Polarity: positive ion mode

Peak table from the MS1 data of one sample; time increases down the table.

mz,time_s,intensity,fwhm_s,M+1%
195.612,123,1.4e4,2,-
159.092,123,1.3e4,2,-
130.064,123,9.9e3,2,-
132.080,123,9.7e3,2,-
423.220,123,7.7e3,2,51
206.071,123,7.2e3,2,-
166.091,123,5.8e3,3,-
477.259,123,5.1e3,2,-
479.213,124,1.6e4,2,47
502.251,124,2.4e4,2,26
377.668,124,1.9e4,2,42
716.382,124,1.0e4,2,31
490.710,124,6.7e3,2,-
139.018,125,9.6e3,55,-
290.165,125,7.3e3,2,-
118.122,125,6.6e3,16,-
513.091,125,5.5e3,2,-
427.138,125,1.4e4,2,21
425.252,125,8.7e3,2,25
309.167,125,5.7e3,2,48
300.162,125,5.3e3,2,-
403.718,126,1.5e4,2,50
257.975,126,6.4e3,33,-
528.992,126,5.7e3,2,87
359.871,126,5.7e3,3,-
360.198,126,5.6e3,2,-
510.254,126,5.1e3,2,42
396.994,126,1.5e4,2,-
255.945,126,1.1e4,9,-
317.998,126,1.0e4,2,-
172.309,126,9.5e3,2,-
347.862,126,8.4e3,2,51
331.135,126,7.8e3,2,-
203.139,127,2.2e4,2,12
397.241,127,1.2e4,2,-
448.236,127,1.1e4,2,-
317.801,127,1.1e4,2,-
181.072,127,8.9e3,2,-
383.027,127,8.6e3,2,-
232.930,127,5.5e3,6,-
231.907,127,5.4e3,7,-
344.604,127,1.2e4,2,25
416.282,127,1.1e4,2,-
220.117,127,1.1e4,2,-
433.225,127,1.1e4,2,43
132.102,127,6.8e3,3,-
277.117,128,1.5e4,1,-
210.557,128,1.1e4,2,-
189.123,128,5.6e3,2,-
233.149,128,3.3e4,2,11
299.190,128,1.4e4,2,36
358.212,128,1.0e4,3,59
384.114,128,7.9e3,2,-
237.121,128,6.0e3,2,-
453.559,128,5.3e3,2,79
483.230,129,1.3e4,2,28
685.806,129,1.3e4,2,60
258.123,129,1.2e4,2,-
424.194,129,8.6e3,3,39
674.811,129,8.3e3,2,63
315.190,129,7.2e3,2,-
130.065,129,6.8e3,1,-
505.212,129,6.2e3,1,-
499.199,129,6.2e3,2,-
663.827,129,5.8e3,2,75
247.128,129,3.3e4,2,-
204.134,129,3.0e4,2,9
521.268,129,2.8e4,2,55
231.630,129,2.3e4,2,-
460.751,129,2.2e4,2,18
344.684,129,2.0e4,2,36
407.212,129,1.6e4,2,-
533.259,129,1.2e4,2,24
360.500,129,1.2e4,2,60
201.122,129,1.1e4,2,-
250.605,129,9.5e3,2,-
278.495,129,9.0e3,2,-
540.242,129,6.3e3,2,-
320.154,129,6.0e3,2,-
450.265,129,5.9e3,2,43
488.283,129,5.9e3,3,-
479.724,129,5.5e3,2,54
359.723,129,5.2e3,2,-
315.530,129,5.2e3,2,-
404.221,129,2.3e4,2,61
230.883,129,1.2e4,2,-
416.872,129,6.7e3,2,-
530.290,129,6.1e3,2,-
605.828,129,6.1e3,2,63
223.105,130,7.8e3,2,-
635.802,130,6.3e3,2,-
506.463,130,2.1e4,2,-
506.665,130,1.6e4,2,-
506.260,130,1.6e4,2,-
366.548,130,1.4e4,2,-
632.822,130,1.2e4,2,-
632.574,130,9.3e3,2,97
489.281,130,8.6e3,3,-
506.862,130,8.2e3,2,-
422.053,130,6.3e3,2,92
